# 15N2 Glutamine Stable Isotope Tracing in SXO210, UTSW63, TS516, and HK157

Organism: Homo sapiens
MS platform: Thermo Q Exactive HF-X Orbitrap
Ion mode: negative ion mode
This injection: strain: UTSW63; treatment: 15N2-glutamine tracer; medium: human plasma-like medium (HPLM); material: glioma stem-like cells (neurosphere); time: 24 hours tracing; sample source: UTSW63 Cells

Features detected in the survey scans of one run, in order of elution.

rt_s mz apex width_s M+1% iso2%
489 695.080 3.2e4 7 - -
491 245.078 2.1e5 8 - -
491 306.173 1.9e5 9 - -
491 195.051 1.3e5 13 - -
491 95.976 8.9e4 8 - -
491 401.991 8.8e4 10 - -
491 186.038 6.5e4 8 - -
491 159.066 6.2e4 21 - -
491 157.999 3.3e4 17 - -
491 180.024 3.3e4 8 - -
492 174.088 4.9e5 8 - -
492 131.082 4.1e5 9 - -
492 346.030 8.0e4 9 - -
492 367.067 5.5e4 6 - -
492 127.001 4.9e4 21 - -
492 130.087 3.6e4 27 - -
492 85.999 3.3e4 19 - -
493 497.093 1.5e5 7 - -
493 535.049 1.2e5 7 - -
493 519.075 1.2e5 7 - -
493 513.067 1.2e5 6 - -
493 219.978 9.7e4 8 - -
493 351.093 8.9e4 8 - -
493 115.015 6.3e4 13 - -
493 343.123 6.1e4 5 - -
493 397.988 5.6e4 9 - -
493 401.130 5.1e4 12 - -
494 231.023 3.6e5 9 - -
494 224.844 1.6e5 12 - -
494 241.960 1.5e5 10 - -
494 225.986 1.2e5 10 - -
494 242.985 9.3e4 91 - -
494 168.975 9.2e4 31 - -
494 244.023 9.1e4 8 - -
494 96.977 9.0e4 24 - -
494 85.029 8.4e4 32 - -
494 488.162 7.1e4 7 - -
494 169.011 7.1e4 34 - -
494 213.018 7.0e4 43 - -
494 551.023 7.0e4 7 - -
